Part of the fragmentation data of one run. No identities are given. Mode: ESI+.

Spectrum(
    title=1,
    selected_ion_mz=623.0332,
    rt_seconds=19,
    mz=[351.9555,393.9758,415.9727,455.9862,475.9944,477.9861,540.0043,541.0079,558.0109,623.0322],
    intensity=[10,16,15,14,14,27,95,12,26,100]
)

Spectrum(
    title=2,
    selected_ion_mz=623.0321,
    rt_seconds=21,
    mz=[331.9527,393.9706,415.9707,455.9879,475.9902,477.9889,540.0056,541.0095,558.0157,623.0316],
    intensity=[13,13,11,11,12,27,80,11,29,100]
)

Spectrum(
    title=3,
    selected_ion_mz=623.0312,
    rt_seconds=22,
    mz=[331.9539,393.9651,415.9789,455.9851,475.9918,477.9880,540.0051,541.0033,558.0140,623.0286],
    intensity=[16,21,10,14,19,29,91,11,23,100]
)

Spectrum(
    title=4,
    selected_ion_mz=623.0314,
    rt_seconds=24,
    mz=[331.9508,393.9688,415.9679,455.9847,475.9956,477.9892,540.0077,541.0143,558.0104,623.0322],
    intensity=[9,14,11,13,14,36,86,9,22,100]
)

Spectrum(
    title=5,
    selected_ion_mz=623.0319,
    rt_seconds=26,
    mz=[290.9254,393.9695,415.9700,455.9879,475.9998,477.9865,540.0063,541.0123,558.0167,623.0320],
    intensity=[8,19,9,16,13,30,92,10,31,100]
)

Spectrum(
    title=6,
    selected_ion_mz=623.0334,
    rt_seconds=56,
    mz=[393.9723,413.9796,415.9680,455.9840,475.9930,477.9886,540.0042,541.0120,558.0181,623.0341],
    intensity=[16,7,12,11,19,26,79,8,32,100]
)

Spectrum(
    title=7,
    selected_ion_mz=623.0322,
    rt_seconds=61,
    mz=[331.9546,393.9679,413.9800,415.9768,455.9877,475.9922,477.9916,540.0043,558.0164,623.0328],
    intensity=[13,19,16,15,13,19,32,78,36,100]
)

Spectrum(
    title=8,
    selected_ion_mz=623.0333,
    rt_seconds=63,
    mz=[331.9482,393.9710,413.9746,455.9899,475.9897,477.9911,540.0072,541.0102,558.0168,623.0322],
    intensity=[12,26,16,10,26,34,99,12,32,100]
)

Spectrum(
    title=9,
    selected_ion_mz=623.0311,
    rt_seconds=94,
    mz=[289.9455,331.9531,393.9726,413.9781,455.9868,475.9968,477.9865,540.0069,558.0176,623.0304],
    intensity=[8,12,20,12,16,21,26,84,22,100]
)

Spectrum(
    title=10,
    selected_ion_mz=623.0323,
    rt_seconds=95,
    mz=[351.9573,393.9675,413.9772,455.9866,475.9912,477.9883,540.0061,541.0079,558.0219,623.0324],
    intensity=[14,14,15,27,22,39,99,18,23,100]
)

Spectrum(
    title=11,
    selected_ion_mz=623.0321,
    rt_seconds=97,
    mz=[331.9589,373.9679,413.9767,415.9723,455.9853,475.9885,477.9885,540.0058,558.0152,623.0316],
    intensity=[11,8,15,17,23,25,32,81,22,100]
)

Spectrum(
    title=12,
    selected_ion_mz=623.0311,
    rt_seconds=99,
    mz=[331.9493,393.9717,413.9743,455.9858,475.9935,477.9894,540.0038,541.0083,558.0178,623.0311],
    intensity=[11,24,12,13,19,34,84,10,26,100]
)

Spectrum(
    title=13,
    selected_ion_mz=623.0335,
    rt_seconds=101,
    mz=[331.9554,393.9724,413.9744,455.9854,475.9949,477.9881,540.0053,541.0092,558.0135,623.0333],
    intensity=[8,21,11,20,13,31,67,10,20,100]
)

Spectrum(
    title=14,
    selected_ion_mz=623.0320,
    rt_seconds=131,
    mz=[289.9467,393.9653,413.9780,455.9867,475.9944,477.9890,540.0071,541.0073,558.0151,623.0336],
    intensity=[11,18,13,18,16,31,93,17,26,100]
)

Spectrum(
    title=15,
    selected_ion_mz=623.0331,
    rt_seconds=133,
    mz=[331.9547,393.9738,413.9730,455.9875,475.9937,477.9863,540.0077,541.0020,558.0187,623.0319],
    intensity=[11,23,11,13,18,33,87,10,28,100]
)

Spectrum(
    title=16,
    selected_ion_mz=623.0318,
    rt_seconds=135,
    mz=[331.9537,393.9678,413.9699,415.9710,455.9857,475.9933,477.9893,540.0057,558.0206,623.0313],
    intensity=[9,18,9,17,15,19,36,89,37,100]
)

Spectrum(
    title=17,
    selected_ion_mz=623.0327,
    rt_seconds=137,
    mz=[269.9360,331.9516,393.9678,413.9702,455.9866,475.9944,477.9884,540.0056,558.0167,623.0326],
    intensity=[9,13,25,8,18,13,25,70,20,100]
)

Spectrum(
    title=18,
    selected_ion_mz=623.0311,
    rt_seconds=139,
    mz=[331.9552,393.9724,413.9751,415.9717,455.9831,475.9919,477.9879,540.0049,558.0112,623.0317],
    intensity=[14,20,11,8,13,23,37,92,31,100]
)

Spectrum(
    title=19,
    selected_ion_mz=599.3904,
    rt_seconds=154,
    mz=[123.1171,184.1693,216.1210,298.1990,299.2038,302.1948,385.2750,459.2714,499.3002,599.3912],
    intensity=[10,48,100,31,10,18,14,9,19,100]
)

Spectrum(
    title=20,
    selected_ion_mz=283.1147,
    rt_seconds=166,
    mz=[92.0478,108.0428,120.0551,130.0155,156.0100,157.0176,267.1097],
    intensity=[45,100,3,11,75,3,4]
)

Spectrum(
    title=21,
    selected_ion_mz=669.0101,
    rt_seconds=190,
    mz=[171.9720,274.9979,345.0011,346.0039,346.9982,347.9980,348.9972,364.9837,366.9853,421.1113],
    intensity=[4,9,100,16,63,8,9,6,4,5]
)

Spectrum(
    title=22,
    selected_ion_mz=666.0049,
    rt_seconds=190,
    mz=[169.9738,171.9746,274.9971,342.9905,345.0015,346.0044,346.9992,348.0022,364.9866,421.1124],
    intensity=[5,5,4,8,100,6,34,4,6,6]
)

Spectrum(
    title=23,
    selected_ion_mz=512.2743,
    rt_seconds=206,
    mz=[158.0793,206.1150,435.2274,436.2314,437.2360,477.2343,495.2475,496.2529,497.2592,512.2749],
    intensity=[5,5,100,38,7,6,70,25,6,82]
)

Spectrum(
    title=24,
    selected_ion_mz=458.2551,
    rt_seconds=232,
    mz=[123.0404,193.0706,194.0731,198.1245,207.0641,266.1907,385.2026,386.2055,390.1913,458.2560],
    intensity=[5,100,11,8,41,8,27,6,10,13]
)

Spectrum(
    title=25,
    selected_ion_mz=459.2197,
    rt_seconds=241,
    mz=[123.0414,137.0561,181.0813,185.1039,197.0767,255.1202,269.1377,385.2023,386.2054,388.2099],
    intensity=[16,13,14,11,16,20,23,100,38,12]
)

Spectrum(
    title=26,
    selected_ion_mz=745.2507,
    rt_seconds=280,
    mz=[113.0600,123.0410,137.0564,181.0849,195.0961,211.0931,237.1085,311.1422,373.1284,385.1870],
    intensity=[16,25,31,22,18,16,23,16,100,15]
)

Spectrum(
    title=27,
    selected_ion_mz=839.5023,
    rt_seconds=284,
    mz=[123.0795,137.0567,151.0755,179.1004,253.1056,311.1489,325.1662,403.1930,425.2183,839.5015],
    intensity=[4,4,3,3,3,3,3,4,4,100]
)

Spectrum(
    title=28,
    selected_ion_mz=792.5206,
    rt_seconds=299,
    mz=[123.0420,137.0553,195.1015,385.2136,399.1970,409.2189,647.4126,762.5191,774.5084,792.5215],
    intensity=[1,1,1,1,1,1,1,1,1,100]
)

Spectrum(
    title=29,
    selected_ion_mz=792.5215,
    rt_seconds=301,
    mz=[111.0777,123.0406,195.0995,197.0766,223.0932,253.1033,255.1191,269.1344,397.1851,792.5199],
    intensity=[5,13,6,7,5,7,6,5,6,100]
)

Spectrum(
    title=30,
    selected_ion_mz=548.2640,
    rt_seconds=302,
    mz=[181.0811,280.0584,281.0653,298.0687,470.2320,471.2375,472.2336,488.2414,489.2454,530.2531],
    intensity=[5,17,5,7,100,37,5,12,5,9]
)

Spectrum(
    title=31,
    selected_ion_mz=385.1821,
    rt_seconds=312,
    mz=[106.0639,150.0532,253.1202,267.1370,269.1531,311.2005,312.2034,339.1232,354.1458,383.1853],
    intensity=[7,14,7,7,6,78,21,13,7,100]
)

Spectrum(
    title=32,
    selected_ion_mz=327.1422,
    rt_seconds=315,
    mz=[105.0706,109.0990,111.0799,113.0571,121.1021,137.0947,161.1302,163.1102,186.2203,225.1038],
    intensity=[24,46,24,30,43,25,24,26,100,27]
)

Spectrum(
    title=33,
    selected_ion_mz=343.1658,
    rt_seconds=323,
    mz=[95.0832,101.0588,106.0638,107.0685,123.0781,132.0405,139.0754,150.0538,151.0573,183.0636],
    intensity=[3,3,51,5,7,7,3,100,10,4]
)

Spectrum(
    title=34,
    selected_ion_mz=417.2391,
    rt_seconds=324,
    mz=[106.0636,132.0440,150.0531,151.0556,206.1181],
    intensity=[23,6,100,14,3]
)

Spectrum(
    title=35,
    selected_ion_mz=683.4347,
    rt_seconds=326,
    mz=[123.0406,123.0790,181.0822,193.0810,195.0974,209.0801,223.0955,267.1205,369.1925,683.4380],
    intensity=[24,18,14,17,20,13,12,15,12,100]
)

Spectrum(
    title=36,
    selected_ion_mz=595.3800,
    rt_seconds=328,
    mz=[123.0400,123.0784,137.0564,237.1078,267.1179,281.1327,295.1215,323.1430,593.3322,595.3806],
    intensity=[14,10,16,14,11,11,11,13,10,100]
)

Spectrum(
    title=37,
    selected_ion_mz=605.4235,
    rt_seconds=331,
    mz=[123.0418,137.0569,165.0874,197.0788,237.1077,255.1152,293.1721,329.1569,333.2021,605.4251],
    intensity=[15,7,5,11,7,5,5,5,5,100]
)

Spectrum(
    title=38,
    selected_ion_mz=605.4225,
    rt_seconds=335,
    mz=[111.0813,123.0406,137.0571,181.0823,197.0749,209.0805,361.2656,603.2906,603.4032,605.4265],
    intensity=[10,14,10,15,18,10,12,9,8,100]
)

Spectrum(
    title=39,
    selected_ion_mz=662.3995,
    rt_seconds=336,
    mz=[123.0411,137.0542,181.0834,193.0829,197.0772,209.0766,237.1080,355.2813,659.4076,662.4009],
    intensity=[9,8,9,7,15,6,7,7,7,100]
)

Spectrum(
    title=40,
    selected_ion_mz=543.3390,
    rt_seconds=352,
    mz=[123.0406,293.1746,321.1778,322.1838,323.1908,396.2552,407.2408,408.2453,487.2770,543.3371],
    intensity=[11,9,29,33,8,19,75,20,8,100]
)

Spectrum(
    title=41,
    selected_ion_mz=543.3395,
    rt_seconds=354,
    mz=[123.0388,123.0786,137.0563,197.0770,209.0797,223.0932,255.1176,407.2399,408.2444,543.3422],
    intensity=[7,7,9,10,9,7,9,100,29,25]
)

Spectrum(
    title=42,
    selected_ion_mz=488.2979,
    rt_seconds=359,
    mz=[109.0652,123.0414,123.0783,195.0981,197.0761,209.0779,431.3499,432.2345,433.2387,488.2988],
    intensity=[1,1,2,1,1,3,1,10,3,100]
)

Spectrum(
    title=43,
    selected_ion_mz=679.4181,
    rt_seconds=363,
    mz=[123.0413,137.0558,197.0766,209.0767,211.0941,253.1082,323.1484,369.2940,677.4792,679.4186],
    intensity=[10,7,10,7,6,6,6,8,9,100]
)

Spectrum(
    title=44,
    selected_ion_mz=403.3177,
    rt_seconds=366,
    mz=[113.0595,123.0393,123.0802,137.0535,137.0938,197.0777,233.1314,255.1239,401.3015,403.3182],
    intensity=[6,10,8,7,10,6,6,11,8,100]
)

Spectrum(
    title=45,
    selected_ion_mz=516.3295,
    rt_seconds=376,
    mz=[202.1217,220.1340,248.1271,249.1308,266.1387,344.1820,404.2039,456.3092,457.3118,516.3296],
    intensity=[18,9,34,6,25,15,15,24,9,100]
)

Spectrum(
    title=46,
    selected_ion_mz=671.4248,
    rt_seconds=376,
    mz=[123.0403,209.0799,360.2134,361.2149,369.1904,407.2397,408.2414,615.3603,616.3630,671.4252],
    intensity=[4,3,44,10,3,53,13,5,3,100]
)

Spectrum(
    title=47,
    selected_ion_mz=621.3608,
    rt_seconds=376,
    mz=[123.0399,455.9826,519.2946,521.3095,522.3026,540.0067,565.3010,618.3688,619.4415,621.3616],
    intensity=[1,1,4,5,2,2,1,1,1,100]
)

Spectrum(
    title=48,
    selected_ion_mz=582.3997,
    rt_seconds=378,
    mz=[169.0480,204.1371,230.1165,232.1320,248.1269,258.1122,276.1224,294.1330,304.1178,322.1281],
    intensity=[21,25,77,100,21,17,76,26,42,56]
)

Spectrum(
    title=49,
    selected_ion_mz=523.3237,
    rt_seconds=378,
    mz=[123.0402,225.0721,465.2443,466.2479,467.2613,521.3082,523.3230],
    intensity=[4,4,9,4,6,100,90]
)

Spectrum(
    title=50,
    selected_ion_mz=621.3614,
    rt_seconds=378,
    mz=[123.0417,181.0829,197.0774,251.1232,291.1213,323.1461,363.1768,540.0087,619.4375,621.3603],
    intensity=[46,26,39,24,26,38,24,86,78,100]
)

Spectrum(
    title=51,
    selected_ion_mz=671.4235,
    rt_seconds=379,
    mz=[123.0404,137.0574,253.1050,360.2145,361.2147,407.2404,408.2408,449.2615,450.2681,671.4249],
    intensity=[15,18,17,45,14,51,14,17,30,100]
)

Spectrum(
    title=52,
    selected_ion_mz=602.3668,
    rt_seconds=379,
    mz=[123.0408,353.1738,490.2402,502.3127,528.2927,546.3050,547.3077,548.3182,549.3195,602.3674],
    intensity=[1,1,1,1,2,11,4,4,1,100]
)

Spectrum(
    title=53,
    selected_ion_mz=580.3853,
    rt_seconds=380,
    mz=[123.0389,179.0678,209.0757,230.1157,231.1209,232.1331,276.1229,295.1522,325.2110,376.1735],
    intensity=[18,21,16,100,22,25,56,16,15,16]
)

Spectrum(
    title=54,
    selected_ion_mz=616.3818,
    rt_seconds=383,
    mz=[123.0394,181.0812,255.1200,329.1589,486.2501,504.2587,560.3193,561.3196,562.3328,616.3817],
    intensity=[1,1,1,1,1,1,9,3,4,100]
)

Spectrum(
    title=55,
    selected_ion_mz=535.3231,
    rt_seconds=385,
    mz=[121.0636,123.0389,137.0544,236.1290,237.1101,277.1390,479.2607,532.3845,533.3765,535.3243],
    intensity=[3,7,3,3,3,3,7,3,4,100]
)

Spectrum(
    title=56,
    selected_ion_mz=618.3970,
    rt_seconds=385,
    mz=[123.0389,137.0562,197.0766,255.1184,540.0005,560.3152,562.3363,615.4548,616.3810,618.3972],
    intensity=[5,6,5,5,4,8,10,6,76,100]
)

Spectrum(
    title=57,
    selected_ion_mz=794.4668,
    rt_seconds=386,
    mz=[123.0383,181.0836,266.1479,280.1603,295.1498,407.2387,408.2405,423.2338,535.3201,536.3247],
    intensity=[22,32,30,26,32,100,29,66,50,26]
)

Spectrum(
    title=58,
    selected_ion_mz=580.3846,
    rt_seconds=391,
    mz=[302.1747,330.1685,348.1799,362.2316,376.2487,404.2429,405.2480,478.3160,524.3219,580.3849],
    intensity=[24,14,14,13,8,27,8,23,8,100]
)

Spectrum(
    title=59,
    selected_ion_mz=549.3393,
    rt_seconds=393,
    mz=[123.0392,167.0682,185.0804,207.0653,225.0751,281.1359,489.3273,546.3782,547.3778,549.3387],
    intensity=[31,29,24,26,38,24,29,57,37,100]
)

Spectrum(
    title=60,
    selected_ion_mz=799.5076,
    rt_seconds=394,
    mz=[123.0393,184.0714,279.1557,407.2386,488.2927,663.4079,664.4109,743.4453,797.4893,799.5074],
    intensity=[3,8,14,9,4,18,4,3,3,100]
)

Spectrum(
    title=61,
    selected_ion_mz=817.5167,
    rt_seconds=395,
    mz=[123.0399,181.0830,197.0767,209.0756,237.1057,255.1183,267.1172,325.1616,815.4805,817.5155],
    intensity=[11,10,9,11,7,7,6,7,9,100]
)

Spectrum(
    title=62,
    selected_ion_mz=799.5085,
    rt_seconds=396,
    mz=[151.0714,184.0724,279.1567,407.2399,408.2435,488.2979,489.3022,663.4101,664.4112,799.5086],
    intensity=[3,6,4,47,11,38,11,12,4,100]
)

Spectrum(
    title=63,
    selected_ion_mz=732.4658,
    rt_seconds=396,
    mz=[670.4261,676.4036,677.4072,730.4500,732.4660],
    intensity=[1,4,1,11,100]
)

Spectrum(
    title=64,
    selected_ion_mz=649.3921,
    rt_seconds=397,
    mz=[123.0402,223.0935,234.1483,255.1201,280.1559,586.4075,587.4141,646.4301,647.4311,649.3922],
    intensity=[10,10,9,9,9,18,10,74,40,100]
)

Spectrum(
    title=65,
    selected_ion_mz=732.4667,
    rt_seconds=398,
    mz=[602.3275,620.3403,674.3890,676.4028,677.4070,730.4512,732.4666],
    intensity=[1,1,1,6,2,12,100]
)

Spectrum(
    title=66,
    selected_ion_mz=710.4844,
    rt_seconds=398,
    mz=[284.1270,286.1428,302.1379,312.1215,330.1337,348.1440,358.1281,376.1387,386.1958,404.2062],
    intensity=[78,49,74,32,100,63,28,94,48,29]
)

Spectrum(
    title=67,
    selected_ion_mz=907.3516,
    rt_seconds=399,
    mz=[237.1099,255.1162,369.1946,407.2397,563.3544,651.4087,652.4130,886.3656,905.5463,907.3506],
    intensity=[1,1,1,1,1,2,1,1,1,100]
)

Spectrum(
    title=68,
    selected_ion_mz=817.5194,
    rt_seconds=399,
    mz=[123.0398,137.0542,195.0986,209.0760,645.4077,732.4672,761.4556,762.4573,814.5298,817.5189],
    intensity=[1,1,1,1,1,1,3,1,1,100]
)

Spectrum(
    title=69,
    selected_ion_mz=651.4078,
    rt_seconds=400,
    mz=[205.0871,223.0951,279.1555,521.2698,593.3303,594.3341,595.3451,596.3487,649.3931,651.4080],
    intensity=[1,2,3,2,4,1,8,2,37,100]
)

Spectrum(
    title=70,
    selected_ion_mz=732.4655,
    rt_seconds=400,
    mz=[279.1549,674.3873,676.4034,730.4507,732.4654],
    intensity=[3,6,5,85,100]
)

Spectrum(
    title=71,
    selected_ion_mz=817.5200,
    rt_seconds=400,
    mz=[123.0394,137.0558,181.0829,195.0951,197.0778,255.1210,329.1514,761.4594,814.5249,817.5200],
    intensity=[4,3,3,2,2,2,2,2,3,100]
)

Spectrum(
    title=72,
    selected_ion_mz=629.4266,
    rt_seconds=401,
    mz=[123.0398,161.0575,181.0822,195.0986,197.0768,203.0680,249.0744,249.1499,277.1420,305.1382],
    intensity=[45,31,34,33,32,70,40,34,100,66]
)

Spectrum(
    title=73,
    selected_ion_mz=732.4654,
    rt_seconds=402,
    mz=[123.0408,137.0555,197.0773,223.0932,237.1086,267.1177,477.3147,676.4034,730.4489,732.4659],
    intensity=[6,3,4,3,4,3,6,5,23,100]
)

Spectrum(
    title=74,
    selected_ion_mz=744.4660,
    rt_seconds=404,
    mz=[123.0388,195.0972,295.1500,390.1503,614.3240,688.4022,689.4052,690.4193,691.4177,744.4658],
    intensity=[1,1,1,1,1,5,2,4,1,100]
)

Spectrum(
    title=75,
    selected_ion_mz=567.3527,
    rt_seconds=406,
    mz=[123.0402,187.0745,215.0696,233.0817,243.0647,261.0757,261.1479,289.1421,317.1383,363.2152],
    intensity=[39,63,89,60,27,32,44,100,54,35]
)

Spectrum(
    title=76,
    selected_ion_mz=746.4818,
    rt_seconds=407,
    mz=[123.0403,137.0564,181.0825,255.1170,318.1692,663.4085,684.4505,685.4736,744.4673,746.4848],
    intensity=[6,6,6,6,7,12,6,13,100,57]
)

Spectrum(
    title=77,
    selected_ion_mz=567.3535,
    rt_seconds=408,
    mz=[123.0408,181.0833,202.1218,209.0769,235.1286,237.1105,248.1286,266.1371,460.2665,512.3709],
    intensity=[28,21,30,23,18,19,100,59,26,25]
)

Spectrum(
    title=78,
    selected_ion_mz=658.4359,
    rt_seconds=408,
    mz=[123.0402,181.0821,274.1442,279.1552,289.1418,292.1554,546.3018,598.4080,607.3448,658.4300],
    intensity=[15,17,13,20,14,22,14,23,14,100]
)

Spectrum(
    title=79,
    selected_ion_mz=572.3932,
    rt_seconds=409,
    mz=[202.1222,220.1321,248.1272,266.1382,400.2452,401.2480,460.2669,461.2719,512.3726,572.3928],
    intensity=[9,6,22,14,13,5,21,6,16,100]
)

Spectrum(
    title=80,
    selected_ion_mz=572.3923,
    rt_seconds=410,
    mz=[123.0404,181.0829,202.1211,248.1262,255.1202,266.1388,400.2456,460.2664,512.3705,572.3934],
    intensity=[14,15,12,23,11,16,16,25,14,100]
)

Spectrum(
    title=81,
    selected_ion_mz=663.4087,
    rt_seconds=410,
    mz=[115.0859,123.0404,137.0563,193.0838,195.0974,197.0752,209.0763,279.1555,607.3469,663.4080],
    intensity=[4,5,5,3,3,3,5,4,8,100]
)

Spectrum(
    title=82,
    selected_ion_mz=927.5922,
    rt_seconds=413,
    mz=[151.0724,219.1205,266.1486,279.1552,347.2083,407.2401,616.3827,617.3832,663.4090,927.5932],
    intensity=[4,4,4,6,3,18,13,5,5,100]
)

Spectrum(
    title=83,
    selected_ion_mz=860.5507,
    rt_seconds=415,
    mz=[804.4836,805.4937,858.5349,860.5502],
    intensity=[3,1,10,100]
)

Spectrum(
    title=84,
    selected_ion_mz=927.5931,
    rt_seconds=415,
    mz=[151.0705,219.1214,266.1455,279.1562,407.2403,408.2443,616.3837,617.3834,663.4105,927.5922],
    intensity=[4,3,6,7,24,6,15,5,6,100]
)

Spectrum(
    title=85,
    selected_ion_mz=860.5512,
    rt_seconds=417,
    mz=[804.4857,805.4906,858.5359,860.5512],
    intensity=[3,1,13,100]
)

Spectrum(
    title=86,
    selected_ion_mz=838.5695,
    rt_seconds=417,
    mz=[356.1491,374.1589,384.1436,402.1540,403.1585,420.1648,430.1487,448.1612,458.2181,514.2801],
    intensity=[37,20,49,100,23,28,20,42,38,35]
)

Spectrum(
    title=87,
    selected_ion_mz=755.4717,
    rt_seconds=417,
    mz=[209.0781,255.1191,301.0702,319.0807,331.1528,375.1445,397.1820,699.4102,753.4511,755.4709],
    intensity=[3,3,3,5,4,3,3,4,7,100]
)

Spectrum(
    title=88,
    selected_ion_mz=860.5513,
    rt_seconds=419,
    mz=[802.4738,804.4882,858.5353,860.5509],
    intensity=[2,4,61,100]
)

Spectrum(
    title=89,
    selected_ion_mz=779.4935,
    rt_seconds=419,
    mz=[123.0393,721.4141,722.4189,723.4301,724.4373,777.4776,779.4937],
    intensity=[1,1,1,4,1,27,100]
)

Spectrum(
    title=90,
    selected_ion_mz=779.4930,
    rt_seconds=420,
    mz=[721.4156,723.4293,777.4777,779.4919],
    intensity=[6,4,97,100]
)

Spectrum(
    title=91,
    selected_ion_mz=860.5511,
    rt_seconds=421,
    mz=[137.0563,181.0819,195.0989,197.0778,415.1781,471.2405,527.2988,804.4927,858.5354,860.5509],
    intensity=[3,2,2,2,3,3,2,3,13,100]
)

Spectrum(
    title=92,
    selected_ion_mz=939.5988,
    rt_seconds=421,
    mz=[123.0383,123.0790,137.0563,179.0628,181.0837,209.0780,253.1377,266.1471,311.1440,939.5978],
    intensity=[5,7,7,5,5,5,6,4,5,100]
)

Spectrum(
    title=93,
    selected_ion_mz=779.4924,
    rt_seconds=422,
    mz=[123.0406,279.1569,649.3549,721.4136,722.4232,723.4302,724.4302,776.5195,777.4775,779.4924],
    intensity=[1,1,1,2,1,5,2,1,21,100]
)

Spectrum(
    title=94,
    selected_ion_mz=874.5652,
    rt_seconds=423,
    mz=[816.4894,872.5506,874.5656],
    intensity=[3,97,100]
)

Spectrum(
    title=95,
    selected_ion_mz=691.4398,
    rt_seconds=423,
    mz=[123.0411,223.0954,233.0797,251.0899,269.1018,631.4186,632.4239,688.4778,689.4837,691.4406],
    intensity=[7,7,13,34,32,23,9,29,16,100]
)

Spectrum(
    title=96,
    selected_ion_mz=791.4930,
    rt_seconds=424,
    mz=[279.1546,735.4302,736.4317,737.4387,791.4933],
    intensity=[1,5,2,1,100]
)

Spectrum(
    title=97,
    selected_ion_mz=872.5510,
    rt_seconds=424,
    mz=[123.0406,137.0543,181.0827,195.0987,812.5226,813.5530,816.4896,817.4907,818.4962,872.5517],
    intensity=[3,2,2,1,2,2,2,1,3,100]
)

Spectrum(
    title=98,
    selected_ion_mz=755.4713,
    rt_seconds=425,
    mz=[123.0400,137.0560,195.0971,197.0766,237.1080,625.3376,699.4079,700.4127,753.4542,755.4721],
    intensity=[1,2,1,1,1,1,5,2,2,100]
)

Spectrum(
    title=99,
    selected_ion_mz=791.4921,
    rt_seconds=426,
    mz=[661.3569,735.4293,736.4339,791.4924],
    intensity=[1,5,2,100]
)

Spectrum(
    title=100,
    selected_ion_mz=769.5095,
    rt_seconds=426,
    mz=[287.0901,315.0854,333.0959,351.1066,361.0916,371.1484,379.1016,389.1586,435.1656,445.2222],
    intensity=[28,62,100,49,24,31,58,64,28,54]
)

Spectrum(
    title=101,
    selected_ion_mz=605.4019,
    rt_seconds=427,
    mz=[179.0679,207.0634,225.0744,433.2554,493.2801,545.3782,546.3821,602.4377,603.4401,605.4030],
    intensity=[8,12,44,13,11,22,10,17,11,100]
)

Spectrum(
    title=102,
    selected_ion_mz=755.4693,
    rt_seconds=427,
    mz=[123.0393,137.0566,181.0811,209.0757,223.0914,237.1105,267.1196,699.4061,753.4547,755.4720],
    intensity=[5,6,3,4,3,4,3,5,6,100]
)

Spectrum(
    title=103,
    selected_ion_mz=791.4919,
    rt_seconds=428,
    mz=[661.3560,735.4295,736.4329,788.5219,791.4920],
    intensity=[1,5,2,1,100]
)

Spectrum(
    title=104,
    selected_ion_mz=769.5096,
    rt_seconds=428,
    mz=[241.0848,269.0797,287.0909,315.1576,343.1537,371.1474,417.2276,445.2221,491.3009,519.2944],
    intensity=[21,100,23,21,59,30,66,39,30,29]
)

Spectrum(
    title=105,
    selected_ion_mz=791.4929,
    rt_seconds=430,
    mz=[661.3575,735.4291,736.4338,791.4929],
    intensity=[1,4,2,100]
)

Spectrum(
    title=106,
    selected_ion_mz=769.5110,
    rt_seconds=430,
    mz=[241.0855,269.0798,287.0913,315.1581,343.1541,371.1490,417.2263,445.2204,491.3001,767.4703],
    intensity=[23,100,20,20,46,21,47,26,20,25]
)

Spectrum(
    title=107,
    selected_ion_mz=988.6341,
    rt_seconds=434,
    mz=[932.5696,933.5748,986.6183,988.6333],
    intensity=[1,1,8,100]
)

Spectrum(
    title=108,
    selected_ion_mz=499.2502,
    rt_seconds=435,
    mz=[123.0398,137.0561,181.0819,195.0978,209.0760,223.0924,235.1285,237.1095,255.1180,295.1511],
    intensity=[100,41,92,65,32,36,36,39,40,37]
)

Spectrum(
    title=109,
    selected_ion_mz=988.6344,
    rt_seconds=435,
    mz=[932.5690,933.5719,986.6183,988.6343],
    intensity=[1,1,13,100]
)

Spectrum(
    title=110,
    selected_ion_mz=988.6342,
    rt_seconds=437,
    mz=[932.5733,933.5710,986.6188,988.6346],
    intensity=[2,1,30,100]
)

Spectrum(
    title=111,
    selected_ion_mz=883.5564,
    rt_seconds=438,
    mz=[123.0398,137.0542,181.0806,193.0808,197.0783,209.0778,211.0927,881.5421,881.6307,883.5563],
    intensity=[6,3,4,3,3,3,4,6,5,100]
)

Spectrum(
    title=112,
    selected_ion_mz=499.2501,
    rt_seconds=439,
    mz=[121.0610,123.0407,137.0553,181.0817,195.0971,197.0768,209.0757,237.1078,255.1206,295.1505],
    intensity=[39,100,42,77,64,38,48,53,49,38]
)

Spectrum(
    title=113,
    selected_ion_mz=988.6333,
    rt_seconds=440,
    mz=[123.0395,137.0565,193.0822,211.0902,459.2172,515.2419,932.5740,933.5688,986.6167,988.6341],
    intensity=[2,1,1,2,2,1,2,1,17,100]
)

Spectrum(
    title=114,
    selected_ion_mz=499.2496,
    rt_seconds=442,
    mz=[123.0401,137.0553,179.0660,181.0812,195.0989,197.0762,209.0769,235.1261,237.1091,255.1201],
    intensity=[100,81,40,77,40,46,46,40,83,60]
)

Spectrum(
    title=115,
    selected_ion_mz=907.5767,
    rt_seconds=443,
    mz=[123.0402,137.0562,181.0826,209.0765,329.1575,349.1676,849.4935,851.5145,905.5629,907.5766],
    intensity=[1,1,1,1,1,1,1,2,18,100]
)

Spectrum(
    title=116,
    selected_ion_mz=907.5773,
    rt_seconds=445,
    mz=[123.0400,137.0558,195.1002,197.0777,237.1081,255.1199,851.5167,852.5122,905.5626,907.5776],
    intensity=[2,1,2,1,1,1,2,1,4,100]
)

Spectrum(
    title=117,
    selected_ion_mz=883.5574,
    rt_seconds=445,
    mz=[123.0397,237.1081,253.1041,255.1198,385.1662,459.2367,827.5022,828.5051,881.5407,883.5558],
    intensity=[3,2,2,2,2,3,3,2,2,100]
)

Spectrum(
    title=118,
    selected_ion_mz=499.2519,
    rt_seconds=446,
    mz=[123.0400,137.0551,181.0828,193.0832,197.0773,209.0763,237.1064,255.1181,295.1509,499.2525],
    intensity=[100,63,89,42,44,75,87,68,58,49]
)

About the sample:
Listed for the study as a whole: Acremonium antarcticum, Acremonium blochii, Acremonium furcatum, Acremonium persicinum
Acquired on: impact HD
Study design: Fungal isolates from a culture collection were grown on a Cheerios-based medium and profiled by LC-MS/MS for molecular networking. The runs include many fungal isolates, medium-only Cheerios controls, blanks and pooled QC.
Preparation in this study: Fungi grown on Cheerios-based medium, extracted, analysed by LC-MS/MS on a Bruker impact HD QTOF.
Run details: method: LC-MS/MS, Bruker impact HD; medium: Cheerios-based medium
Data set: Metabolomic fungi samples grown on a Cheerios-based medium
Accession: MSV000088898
